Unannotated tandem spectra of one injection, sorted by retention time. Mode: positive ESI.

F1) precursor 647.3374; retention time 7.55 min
149.058|149;
160.071|81;
223.134|106;
281.135|106;
318.225|84;
337.105|532;
379.062|103;
527.390|168;
567.445|103;
592.404|87;
612.454|84;
645.116|87;
645.437|121;
647.338|999

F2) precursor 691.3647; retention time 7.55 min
205.198|112;
227.124|145;
235.165|116;
243.122|141;
313.275|145;
381.106|112;
414.356|116;
416.240|124;
571.420|311;
587.418|137;
590.430|112;
675.442|133;
689.429|249;
691.364|999

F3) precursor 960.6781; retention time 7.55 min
95.090|47;
120.077|44;
133.086|44;
161.133|49;
204.089|49;
226.228|44;
250.131|42;
263.092|54;
309.276|748;
310.278|216;
422.305|44;
638.563|44;
683.390|44;
960.681|999

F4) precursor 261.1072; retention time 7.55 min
113.056|66;
121.096|66;
127.069|55;
141.090|66;
141.989|55;
143.106|52;
207.139|60;
209.151|129;
222.140|66;
247.231|69;
259.091|40;
259.138|63;
261.109|999

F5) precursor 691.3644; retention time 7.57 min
121.100|55;
142.934|67;
287.153|74;
337.103|102;
349.237|52;
422.310|55;
527.873|54;
571.417|265;
572.428|126;
591.443|65;
658.493|63;
689.154|65;
689.481|65;
691.364|999

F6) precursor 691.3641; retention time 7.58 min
210.123|90;
233.139|75;
265.096|165;
287.153|81;
365.133|93;
377.222|75;
410.286|78;
571.423|429;
572.417|211;
573.423|87;
590.407|93;
671.471|90;
689.438|90;
691.367|999

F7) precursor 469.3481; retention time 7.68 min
95.084|52;
97.106|50;
121.100|52;
133.090|52;
147.039|52;
149.127|56;
157.083|155;
175.106|66;
213.111|110;
261.116|66;
433.425|62;
449.380|122;
453.331|79;
469.350|999

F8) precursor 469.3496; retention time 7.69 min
121.100|68;
123.118|66;
157.083|76;
175.094|70;
211.241|70;
213.114|76;
239.150|129;
449.384|233;
450.386|105;
451.342|72;
453.338|66;
466.367|83;
467.332|115;
469.350|999

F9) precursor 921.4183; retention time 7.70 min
105.035|179;
109.100|179;
177.089|252;
229.925|166;
319.930|199;
321.921|183;
365.148|130;
543.968|138;
565.960|154;
677.980|183;
789.988|179;
919.584|158;
919.671|138;
921.422|999

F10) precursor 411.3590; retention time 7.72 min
95.011|73;
105.070|73;
119.085|73;
124.123|91;
128.061|79;
131.082|73;
137.983|76;
151.088|67;
159.114|76;
223.173|67;
393.354|85;
396.417|414;
409.335|104;
411.360|999

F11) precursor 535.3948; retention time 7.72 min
102.064|107;
313.272|118;
348.713|88;
362.218|88;
396.182|88;
425.315|103;
451.845|88;
452.357|111;
526.887|243;
527.391|192;
529.853|159;
532.332|92;
532.366|140;
535.394|999

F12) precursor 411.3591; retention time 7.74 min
105.033|61;
105.066|72;
107.050|61;
110.973|61;
116.061|72;
141.116|69;
145.100|72;
195.207|77;
257.052|69;
272.180|63;
359.337|69;
368.202|63;
396.420|237;
411.360|999

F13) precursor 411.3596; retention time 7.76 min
93.070|40;
121.103|33;
142.076|47;
157.102|47;
159.114|42;
173.128|31;
195.115|47;
340.218|75;
378.406|40;
393.346|46;
394.355|52;
395.350|31;
396.418|107;
411.360|999

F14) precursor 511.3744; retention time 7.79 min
119.085|329;
131.083|329;
145.099|219;
187.147|654;
191.180|259;
201.166|282;
203.177|266;
213.113|247;
215.142|310;
247.167|556;
451.357|999;
452.359|333;
495.365|419;
511.373|443

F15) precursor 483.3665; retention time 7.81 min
94.076|63;
109.102|71;
171.101|63;
227.125|141;
252.792|63;
252.938|63;
303.220|60;
409.305|60;
426.344|60;
445.361|84;
467.372|97;
468.374|89;
481.355|60;
483.372|999

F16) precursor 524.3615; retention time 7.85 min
119.087|69;
227.129|164;
233.079|64;
245.134|133;
246.141|64;
339.287|184;
479.397|66;
486.370|61;
509.382|161;
510.400|61;
521.347|66;
521.405|84;
522.229|95;
524.364|999

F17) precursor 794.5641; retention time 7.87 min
121.101|139;
165.131|163;
263.167|145;
412.363|151;
445.314|157;
449.326|226;
450.328|163;
455.356|157;
479.332|163;
560.361|151;
790.622|157;
791.519|186;
792.539|157;
794.566|999

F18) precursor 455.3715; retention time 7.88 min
95.048|93;
125.097|86;
141.111|96;
162.138|83;
198.137|86;
239.231|160;
251.110|80;
313.271|96;
361.327|115;
395.363|80;
413.373|128;
437.363|86;
453.369|134;
455.370|999

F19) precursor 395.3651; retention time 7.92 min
119.084|177;
123.116|136;
159.113|159;
179.178|118;
201.164|136;
205.167|100;
227.204|100;
243.208|136;
255.212|144;
261.251|114;
283.244|140;
297.260|151;
393.295|107;
395.369|999

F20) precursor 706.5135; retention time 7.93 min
184.970|53;
239.241|49;
365.134|999;
366.136|263;
367.140|103;
431.231|58;
448.265|53;
529.419|49;
542.438|94;
543.442|54;
703.466|60;
703.567|62;
704.510|64;
706.511|210

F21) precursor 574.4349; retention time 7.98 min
149.059|44;
193.162|50;
219.134|43;
261.109|48;
337.104|106;
338.105|78;
365.131|80;
366.147|70;
408.239|46;
537.373|76;
568.963|52;
571.484|46;
572.492|67;
574.436|999

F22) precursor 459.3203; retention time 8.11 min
109.065|90;
133.102|94;
154.096|94;
161.134|90;
167.114|76;
181.121|79;
193.057|79;
208.173|76;
281.290|76;
298.192|97;
317.236|76;
427.351|112;
441.358|97;
459.318|999

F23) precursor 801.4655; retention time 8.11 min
126.098|84;
241.114|80;
337.097|80;
365.132|340;
399.246|129;
438.339|80;
459.319|999;
460.329|408;
463.329|132;
466.392|103;
501.303|103;
609.436|84;
780.564|100;
801.466|154

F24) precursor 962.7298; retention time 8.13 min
173.151|171;
175.135|74;
188.076|91;
231.194|103;
313.278|84;
318.760|74;
363.157|74;
479.338|84;
618.329|78;
647.399|97;
946.729|103;
947.775|97;
960.711|81;
962.731|999

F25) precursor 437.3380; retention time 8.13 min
95.083|193;
105.067|370;
107.083|177;
119.078|201;
133.097|362;
135.081|193;
135.114|282;
145.100|201;
165.080|201;
195.120|193;
198.081|201;
239.182|210;
419.380|298;
437.337|999

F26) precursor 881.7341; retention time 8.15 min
109.068|100;
109.098|150;
137.095|90;
189.160|90;
227.165|90;
259.128|97;
269.232|90;
343.152|90;
411.351|86;
441.371|999;
442.376|856;
479.302|93;
878.619|100;
879.585|183

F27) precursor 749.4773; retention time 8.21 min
163.116|162;
173.152|107;
228.133|121;
242.190|100;
290.234|114;
298.737|149;
309.274|166;
542.392|121;
629.459|218;
648.470|194;
731.531|111;
746.509|107;
747.507|142;
749.480|999

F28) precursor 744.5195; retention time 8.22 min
163.110|155;
227.124|330;
269.722|178;
435.231|193;
453.242|247;
471.258|241;
483.366|336;
647.469|999;
648.473|377;
649.478|146;
691.482|162;
709.473|146;
709.510|174;
744.525|212

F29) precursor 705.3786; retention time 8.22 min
163.072|74;
263.195|59;
283.153|102;
294.128|63;
343.151|76;
365.133|999;
366.139|254;
541.397|80;
585.433|236;
586.441|180;
604.451|80;
605.446|78;
703.430|72;
705.383|793

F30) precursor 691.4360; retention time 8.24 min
125.095|213;
209.078|184;
227.126|428;
228.131|130;
397.220|361;
415.230|410;
483.370|289;
484.369|193;
653.464|392;
654.467|251;
655.462|148;
689.469|188;
689.490|159;
691.436|999

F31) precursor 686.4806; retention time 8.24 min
125.094|144;
171.098|127;
189.110|113;
227.126|999;
228.130|113;
341.235|89;
397.219|834;
398.225|131;
415.232|803;
416.236|162;
483.367|674;
484.365|136;
653.464|644;
654.468|329

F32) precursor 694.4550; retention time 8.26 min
107.089|36;
125.095|45;
151.106|34;
171.101|45;
211.094|34;
227.127|52;
416.228|37;
437.212|47;
485.375|37;
505.351|44;
655.480|38;
691.434|53;
691.503|51;
694.457|999

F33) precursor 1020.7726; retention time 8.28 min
95.048|61;
99.079|72;
117.093|64;
144.995|69;
149.127|67;
176.139|64;
229.138|64;
404.236|77;
455.228|75;
567.428|91;
1017.683|75;
1018.590|85;
1018.654|104;
1020.775|999

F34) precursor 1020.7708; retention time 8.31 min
115.110|58;
125.095|41;
137.060|39;
165.093|41;
173.152|143;
177.087|44;
191.167|44;
199.115|39;
231.194|61;
415.255|43;
444.379|48;
477.327|41;
494.343|41;
1020.775|999

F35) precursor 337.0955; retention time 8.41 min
96.088|351;
97.106|297;
109.106|378;
148.119|324;
155.087|351;
195.162|324;
212.197|311;
226.212|675;
265.251|311;
297.292|351;
303.303|567;
321.312|999;
334.323|351;
335.183|540

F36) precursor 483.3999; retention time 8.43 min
99.043|127;
101.059|80;
105.068|92;
113.061|85;
116.062|56;
121.096|58;
133.101|174;
147.119|83;
165.129|58;
175.112|246;
193.123|210;
211.132|999;
212.133|132;
298.317|56

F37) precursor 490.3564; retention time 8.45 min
95.085|109;
146.101|101;
211.130|89;
213.137|89;
233.113|383;
234.115|217;
251.130|105;
252.960|89;
380.962|105;
453.360|121;
487.361|89;
488.328|97;
488.357|89;
490.358|999

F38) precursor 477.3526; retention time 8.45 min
133.109|73;
139.116|76;
143.086|62;
147.115|76;
149.023|62;
150.027|71;
157.100|65;
184.106|90;
187.104|68;
191.178|68;
218.202|82;
255.207|71;
337.102|90;
477.354|999

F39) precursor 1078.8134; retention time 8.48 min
159.142|60;
173.153|114;
225.161|48;
232.199|77;
255.233|90;
347.286|58;
407.360|58;
491.373|52;
615.297|54;
617.476|81;
637.501|58;
886.014|50;
1061.813|60;
1078.819|999

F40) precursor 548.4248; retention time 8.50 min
115.109|127;
117.088|115;
173.151|228;
277.213|245;
295.226|417;
298.742|142;
299.247|151;
327.761|121;
533.459|130;
539.912|999;
540.415|440;
540.912|189;
542.391|139;
548.424|748

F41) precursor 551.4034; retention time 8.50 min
231.196|281;
277.217|405;
295.226|723;
296.231|351;
539.914|483;
540.413|525;
540.910|235;
542.393|368;
542.887|231;
548.426|525;
548.930|999;
549.385|268;
549.423|397;
551.402|991

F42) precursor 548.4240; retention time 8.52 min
173.150|280;
231.190|172;
241.201|138;
269.720|141;
295.229|593;
299.242|163;
533.452|151;
539.910|975;
540.413|310;
540.917|203;
541.417|206;
542.390|427;
542.890|184;
548.425|999

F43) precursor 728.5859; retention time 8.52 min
109.101|161;
123.119|109;
158.081|133;
227.126|197;
231.195|113;
249.109|290;
453.252|185;
691.478|129;
711.566|262;
712.570|201;
719.395|125;
726.504|121;
726.535|161;
728.588|999

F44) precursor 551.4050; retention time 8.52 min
115.112|231;
173.151|249;
239.236|172;
272.201|165;
295.227|326;
539.914|449;
540.411|400;
540.910|151;
542.387|186;
542.899|147;
548.427|599;
548.924|550;
549.429|189;
551.407|999

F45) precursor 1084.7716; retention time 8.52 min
135.114|58;
173.157|113;
263.225|58;
285.199|60;
309.279|122;
425.404|67;
590.402|81;
591.408|81;
1079.823|120;
1080.821|193;
1081.823|147;
1082.651|69;
1082.766|78;
1084.773|999

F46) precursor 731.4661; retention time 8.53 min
133.084|108;
135.075|87;
201.157|71;
228.129|83;
249.108|73;
337.104|67;
521.382|71;
569.483|69;
570.473|129;
711.562|119;
728.514|85;
728.584|462;
729.592|225;
731.470|999

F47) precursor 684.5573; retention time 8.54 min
121.101|110;
147.116|94;
185.149|94;
265.156|97;
283.175|129;
393.346|97;
401.236|110;
495.407|91;
630.470|122;
649.488|101;
667.538|327;
668.537|122;
669.541|110;
684.561|999

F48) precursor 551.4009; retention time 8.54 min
173.152|253;
233.171|253;
277.215|438;
295.220|260;
347.272|246;
539.914|500;
540.411|390;
540.914|650;
542.390|615;
542.892|315;
548.422|999;
548.927|609;
549.423|575;
549.893|239

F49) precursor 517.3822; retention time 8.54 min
109.064|55;
143.107|51;
151.078|69;
205.082|55;
224.166|51;
227.198|94;
230.908|53;
261.141|122;
297.174|60;
327.297|51;
501.428|53;
515.329|53;
515.364|223;
517.386|999

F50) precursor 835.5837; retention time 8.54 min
125.097|163;
147.121|105;
201.168|105;
227.128|163;
295.221|113;
440.278|128;
490.351|136;
491.367|152;
779.582|155;
815.578|132;
817.541|109;
831.618|132;
833.579|109;
835.590|999

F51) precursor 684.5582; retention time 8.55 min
164.146|66;
243.173|59;
245.139|120;
367.138|64;
402.218|72;
407.352|66;
415.242|85;
649.449|64;
667.534|274;
668.535|85;
669.531|66;
681.493|68;
682.526|105;
684.560|999

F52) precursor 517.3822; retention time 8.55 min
119.082|68;
143.081|80;
161.127|68;
177.093|68;
185.154|68;
197.162|68;
233.116|130;
261.142|118;
327.288|74;
337.106|68;
417.774|71;
481.381|77;
515.365|183;
517.384|999

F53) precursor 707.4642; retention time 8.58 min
109.098|58;
114.092|66;
118.087|66;
185.137|66;
260.047|61;
298.739|61;
299.268|61;
365.135|999;
366.138|212;
393.247|61;
483.327|68;
704.499|63;
705.483|80;
707.460|83

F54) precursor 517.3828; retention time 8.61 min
113.096|63;
178.092|70;
181.156|79;
187.129|70;
197.142|70;
199.141|70;
206.199|70;
233.115|70;
241.167|63;
253.105|67;
482.362|70;
498.385|89;
499.213|73;
517.385|999

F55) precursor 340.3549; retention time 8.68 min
105.034|26;
163.075|143;
193.193|9;
215.223|9;
253.912|8;
303.303|9;
337.099|16;
338.107|68;
338.205|13;
340.357|999

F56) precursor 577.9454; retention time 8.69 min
115.111|210;
117.089|238;
173.153|289;
233.177|168;
261.104|149;
269.716|308;
277.212|137;
289.232|165;
568.935|661;
569.432|332;
569.927|201;
571.410|146;
575.475|143;
577.948|999

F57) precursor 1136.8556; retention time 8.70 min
117.087|87;
129.073|42;
135.080|47;
167.084|45;
173.152|55;
217.096|47;
280.265|49;
309.084|45;
309.287|68;
367.215|57;
659.495|45;
737.530|57;
1133.801|45;
1136.861|999

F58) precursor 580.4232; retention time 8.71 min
115.110|152;
173.151|338;
231.194|144;
233.173|287;
299.243|142;
568.930|204;
569.433|431;
569.931|237;
571.408|194;
571.915|146;
577.446|524;
577.948|823;
578.451|364;
580.424|999

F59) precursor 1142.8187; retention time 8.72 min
158.103|55;
173.131|51;
173.154|55;
317.172|47;
327.225|47;
337.227|46;
365.130|61;
376.177|44;
531.406|46;
1137.861|114;
1138.869|292;
1139.876|78;
1140.875|47;
1142.821|999

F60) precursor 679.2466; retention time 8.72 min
187.112|66;
218.161|94;
219.137|71;
227.124|82;
272.196|78;
283.261|178;
337.105|535;
338.109|320;
365.137|999;
366.136|322;
367.142|146;
383.153|85;
663.473|110;
677.465|114

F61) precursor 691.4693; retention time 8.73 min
95.083|98;
130.075|98;
151.117|98;
189.160|98;
199.084|98;
203.144|106;
217.909|102;
291.217|111;
404.225|102;
413.244|115;
655.461|102;
688.468|131;
689.481|221;
691.471|999

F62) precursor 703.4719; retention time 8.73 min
105.073|80;
115.073|80;
163.078|142;
223.132|77;
227.129|130;
309.277|189;
365.134|999;
389.241|95;
429.301|77;
700.612|100;
701.458|121;
701.478|95;
701.495|151;
703.475|689

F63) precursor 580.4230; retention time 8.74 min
115.112|84;
173.153|306;
214.153|86;
231.195|93;
568.934|319;
569.437|275;
569.941|220;
570.433|113;
571.409|261;
571.910|105;
577.447|549;
577.949|666;
578.453|420;
580.428|999

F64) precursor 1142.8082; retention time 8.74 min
97.104|76;
125.093|68;
133.086|66;
233.128|66;
267.157|58;
527.309|61;
592.488|71;
843.278|63;
1137.857|122;
1138.871|202;
1139.790|61;
1139.864|151;
1140.846|90;
1142.821|999

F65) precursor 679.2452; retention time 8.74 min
283.260|56;
337.104|444;
338.106|166;
365.136|999;
366.137|176;
676.609|44;
677.470|114;
677.532|49;
677.605|45

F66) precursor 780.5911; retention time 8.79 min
117.090|91;
173.154|108;
175.130|87;
255.230|159;
337.104|150;
365.135|334;
366.135|146;
765.554|87;
776.633|111;
777.581|108;
777.629|93;
778.572|118;
778.657|104;
780.594|999

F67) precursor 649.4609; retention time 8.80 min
121.105|99;
161.131|70;
171.129|86;
255.226|91;
261.187|70;
337.105|999;
338.111|130;
411.369|81;
429.368|94;
646.433|81;
646.479|94;
647.467|151;
647.531|130;
649.467|514

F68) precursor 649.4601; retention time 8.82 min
95.083|79;
121.098|73;
176.115|149;
228.159|82;
303.244|73;
305.247|100;
314.283|73;
337.104|999;
361.239|85;
392.354|73;
395.368|97;
647.445|255;
647.523|85;
649.461|293

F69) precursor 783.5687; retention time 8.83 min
115.111|142;
173.154|257;
175.127|133;
260.235|176;
365.134|368;
366.137|185;
606.544|142;
750.589|257;
751.580|144;
768.596|253;
780.592|999;
781.092|771;
781.592|483;
783.574|672

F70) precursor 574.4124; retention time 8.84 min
107.083|141;
227.128|126;
227.197|257;
317.172|626;
318.176|131;
319.192|175;
337.104|136;
409.208|131;
538.420|170;
539.436|155;
541.453|126;
553.468|146;
571.392|175;
574.414|999

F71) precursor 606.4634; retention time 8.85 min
173.160|171;
255.235|171;
256.237|158;
261.109|150;
267.154|179;
321.165|158;
365.135|426;
423.365|231;
597.948|435;
598.464|179;
598.944|179;
600.934|264;
604.484|130;
606.464|999

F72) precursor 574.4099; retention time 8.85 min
121.098|157;
132.981|124;
207.099|147;
241.113|138;
261.103|185;
262.197|124;
277.213|247;
295.225|138;
317.170|590;
318.173|143;
337.105|371;
349.316|133;
365.132|162;
574.414|999

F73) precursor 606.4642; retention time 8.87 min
115.110|151;
117.088|105;
173.155|194;
231.198|87;
283.262|69;
298.741|78;
365.134|123;
423.359|262;
529.397|78;
597.951|367;
598.454|178;
600.439|176;
601.435|77;
606.469|999

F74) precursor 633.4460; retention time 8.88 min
91.054|110;
131.089|110;
203.133|178;
211.099|144;
283.261|114;
293.181|135;
300.229|106;
337.104|123;
365.133|161;
438.382|102;
602.322|106;
631.351|157;
631.456|224;
633.450|999

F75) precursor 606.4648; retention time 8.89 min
115.112|58;
117.091|78;
173.153|67;
231.192|52;
267.156|46;
269.722|57;
365.136|83;
423.359|37;
597.951|241;
598.455|176;
598.958|69;
600.429|60;
603.424|39;
606.468|999

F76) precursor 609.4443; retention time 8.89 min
115.109|170;
173.151|95;
231.195|113;
423.361|319;
424.365|138;
597.956|256;
598.457|182;
598.952|148;
600.427|194;
600.932|131;
606.466|652;
606.968|610;
607.469|333;
609.446|999

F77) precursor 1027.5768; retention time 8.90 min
365.135|999;
366.139|308;
367.144|61;
551.326|41;
685.435|159;
686.440|46

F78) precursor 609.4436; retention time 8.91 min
115.110|82;
173.152|214;
231.195|93;
269.720|83;
295.226|115;
298.739|77;
597.952|187;
598.455|167;
598.958|233;
600.433|133;
606.468|832;
606.968|681;
607.470|408;
609.448|999

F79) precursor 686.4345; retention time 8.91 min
125.093|211;
205.121|167;
243.172|129;
329.080|157;
355.207|135;
384.158|200;
385.150|216;
417.787|151;
613.483|135;
651.515|167;
665.456|211;
666.466|167;
683.150|151;
686.440|999

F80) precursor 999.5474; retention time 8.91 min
337.104|999;
338.106|216;
339.105|51;
685.435|167;
686.444|89

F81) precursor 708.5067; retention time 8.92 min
163.109|56;
251.049|66;
327.075|116;
365.135|999;
366.138|195;
383.138|197;
384.143|136;
439.201|225;
440.198|100;
495.268|171;
496.266|59;
663.453|253;
664.454|62;
708.510|362

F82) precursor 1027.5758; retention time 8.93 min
365.135|999;
366.138|291;
367.136|64;
685.439|106;
686.438|49;
1027.582|46

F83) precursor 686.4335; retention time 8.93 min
219.117|146;
224.172|140;
328.077|157;
337.110|227;
337.274|146;
365.127|216;
498.279|146;
665.462|200;
666.460|340;
666.577|157;
674.913|146;
683.493|259;
684.482|173;
686.440|999

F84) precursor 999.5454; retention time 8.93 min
337.104|999;
338.108|131;
685.436|165;
686.443|45;
687.439|40;
997.696|44

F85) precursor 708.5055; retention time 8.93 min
327.075|180;
328.081|110;
365.135|999;
366.138|190;
383.143|236;
384.143|104;
439.204|361;
440.204|106;
495.264|236;
607.396|73;
663.450|340;
664.453|233;
705.455|77;
708.513|323

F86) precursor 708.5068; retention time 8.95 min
327.079|167;
365.134|999;
366.139|317;
367.144|114;
383.140|337;
439.204|431;
440.206|106;
495.261|266;
496.272|132;
663.455|574;
664.458|233;
665.451|108;
705.495|112;
706.551|123

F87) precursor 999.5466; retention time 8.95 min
337.103|999;
338.107|190;
439.195|41;
685.437|148;
686.439|75;
999.549|64

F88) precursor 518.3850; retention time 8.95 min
150.132|134;
161.117|134;
173.071|186;
177.091|174;
197.145|128;
212.143|163;
233.115|859;
239.091|163;
294.142|145;
339.853|134;
463.414|128;
477.308|215;
515.376|128;
518.391|999

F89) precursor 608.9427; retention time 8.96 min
115.110|89;
117.089|109;
173.151|290;
233.173|96;
295.226|101;
559.455|63;
597.953|139;
598.451|254;
599.491|72;
600.429|105;
600.923|78;
606.468|993;
606.966|999;
608.945|976

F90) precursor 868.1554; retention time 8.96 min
115.111|152;
117.089|142;
173.150|176;
221.143|107;
231.198|194;
255.229|252;
523.328|166;
541.412|104;
612.485|107;
690.617|107;
864.610|135;
865.606|152;
866.611|104;
868.158|999

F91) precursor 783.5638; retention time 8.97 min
115.112|122;
117.090|131;
118.093|71;
147.111|73;
173.153|176;
337.102|81;
365.136|317;
366.131|79;
769.604|81;
772.584|77;
780.591|999;
781.096|547;
781.599|410;
783.571|575

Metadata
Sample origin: Homo sapiens
Mass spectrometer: maXis
Material: skin swab
Study: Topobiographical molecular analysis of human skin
